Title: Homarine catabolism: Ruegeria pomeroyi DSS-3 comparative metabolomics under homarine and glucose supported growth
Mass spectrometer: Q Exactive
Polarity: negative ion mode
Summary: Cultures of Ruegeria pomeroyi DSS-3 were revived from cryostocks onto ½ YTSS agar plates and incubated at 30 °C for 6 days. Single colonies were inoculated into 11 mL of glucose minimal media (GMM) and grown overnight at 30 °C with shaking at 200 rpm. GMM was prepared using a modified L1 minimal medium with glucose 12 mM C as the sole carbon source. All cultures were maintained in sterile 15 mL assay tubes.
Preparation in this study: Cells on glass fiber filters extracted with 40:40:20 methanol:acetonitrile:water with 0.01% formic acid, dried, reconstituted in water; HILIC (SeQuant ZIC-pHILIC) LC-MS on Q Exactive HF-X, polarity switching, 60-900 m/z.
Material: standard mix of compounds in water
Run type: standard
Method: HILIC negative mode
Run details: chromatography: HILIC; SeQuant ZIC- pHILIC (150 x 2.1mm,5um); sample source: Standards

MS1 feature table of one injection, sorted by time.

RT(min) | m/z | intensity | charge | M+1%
16.07 | 165.0185 | 5.7e4 | - | -
16.07 | 61.0080 | 4.7e4 | - | -
16.07 | 129.0546 | 4.5e4 | - | -
16.07 | 228.0696 | 3.8e4 | - | -
16.09 | 93.0333 | 1.6e5 | - | -
16.09 | 112.9980 | 8.6e4 | - | -
16.09 | 82.9597 | 5.3e4 | - | -
16.12 | 84.0190 | 5.4e4 | - | -
16.12 | 157.0111 | 4.9e4 | - | -
16.14 | 74.0235 | 1.2e5 | - | -
16.14 | 210.0589 | 1.0e5 | - | -
16.15 | 136.0505 | 2.2e5 | - | -
16.15 | 97.0395 | 1.0e5 | - | -
16.15 | 89.0132 | 4.8e4 | - | -
16.15 | 126.0297 | 4.3e4 | - | -
16.15 | 164.0456 | 4.2e4 | - | -
16.17 | 69.0081 | 6.9e4 | - | -
16.17 | 134.0713 | 5.9e4 | - | -
16.17 | 226.8412 | 4.7e4 | - | -
16.19 | 115.0137 | 4.2e4 | - | -
16.20 | 214.0801 | 1.2e5 | - | -
16.22 | 61.0262 | 5.1e4 | - | -
16.22 | 116.9583 | 4.3e4 | - | -
16.25 | 150.0299 | 5.2e4 | - | -
16.25 | 94.0034 | 4.8e4 | - | -
16.25 | 188.9536 | 4.7e4 | - | -
16.28 | 75.0075 | 3.4e5 | - | -
16.28 | 222.9146 | 5.7e4 | - | -
16.28 | 129.0546 | 4.8e4 | - | -
16.28 | 214.9332 | 4.4e4 | - | -
16.30 | 180.9574 | 1.4e5 | - | -
16.32 | 214.0799 | 1.3e5 | - | -
16.32 | 61.0269 | 4.5e4 | - | -
16.32 | 133.9840 | 4.1e4 | - | -
16.33 | 61.0164 | 1.9e5 | - | -
16.33 | 61.0368 | 5.5e4 | - | -
16.35 | 96.9762 | 2.3e5 | - | -
16.35 | 118.9257 | 4.2e4 | - | -
16.37 | 95.9789 | 3.5e5 | - | -
16.37 | 105.0446 | 2.3e5 | - | -
16.37 | 121.0508 | 2.1e5 | - | -
16.37 | 186.0777 | 1.2e5 | - | -
16.37 | 100.0028 | 5.3e4 | - | -
16.37 | 185.0824 | 4.5e4 | - | -
16.37 | 165.0772 | 4.3e4 | - | -
16.38 | 145.0509 | 4.0e5 | 1 | 7
16.38 | 148.0506 | 2.6e5 | - | -
16.38 | 118.0398 | 2.0e5 | - | -
16.38 | 133.0396 | 6.2e4 | - | -
16.38 | 156.0558 | 4.1e4 | - | -
16.38 | 110.0235 | 3.9e4 | - | -
16.43 | 61.0044 | 4.4e4 | - | -
16.43 | 210.0780 | 3.9e4 | - | -
16.45 | 61.0166 | 2.9e5 | - | -
16.45 | 69.0081 | 7.0e4 | - | -
16.45 | 166.9565 | 5.1e4 | - | -
16.46 | 81.0445 | 4.4e5 | - | -
16.46 | 61.0174 | 2.1e5 | - | -
16.46 | 77.9683 | 5.3e4 | - | -
16.48 | 110.0347 | 1.5e5 | - | -
16.48 | 171.1381 | 3.8e4 | - | -
16.50 | 76.9868 | 4.0e4 | - | -
16.50 | 112.0391 | 3.8e4 | - | -
16.51 | 140.9645 | 1.8e5 | - | -
16.59 | 188.9387 | 3.8e4 | - | -
16.59 | 88.0391 | 3.7e4 | - | -
16.64 | 86.0235 | 2.1e5 | - | -
16.64 | 132.9832 | 1.3e5 | - | -
16.64 | 235.1211 | 4.5e4 | - | -
16.67 | 61.0089 | 4.2e4 | - | -
16.69 | 66.0085 | 1.3e5 | - | -
16.71 | 75.0075 | 3.4e5 | - | -
16.72 | 283.6373 | 4.3e4 | - | -
16.72 | 135.0301 | 4.0e4 | - | -
16.75 | 76.9868 | 5.7e4 | - | -
16.77 | 81.0445 | 4.4e5 | - | -
16.77 | 103.0388 | 3.8e4 | - | -
16.79 | 211.9115 | 3.7e4 | - | -
16.80 | 61.0165 | 4.0e5 | - | -
16.80 | 134.0461 | 6.5e4 | - | -
16.80 | 89.0132 | 4.8e4 | - | -
16.80 | 188.9537 | 4.5e4 | - | -
16.80 | 214.9332 | 4.2e4 | - | -
16.80 | 156.0558 | 3.9e4 | - | -
16.80 | 151.0616 | 3.8e4 | - | -
16.80 | 190.9742 | 3.7e4 | - | -
16.82 | 96.9588 | 4.2e5 | - | -
16.82 | 174.0665 | 4.7e4 | - | -
16.83 | 98.0347 | 5.4e4 | - | -
16.85 | 238.9483 | 5.6e4 | - | -
16.87 | 214.0810 | 1.1e5 | - | -
16.90 | 160.0507 | 6.8e4 | - | -
16.90 | 134.0713 | 6.7e4 | - | -
16.90 | 216.0885 | 5.3e4 | - | -
16.90 | 204.0886 | 4.6e4 | - | -
16.90 | 178.0614 | 4.6e4 | - | -
16.91 | 173.0459 | 5.4e4 | - | -
16.91 | 141.9653 | 4.2e4 | - | -
16.91 | 185.0824 | 4.1e4 | - | -
16.91 | 110.0235 | 4.0e4 | - | -
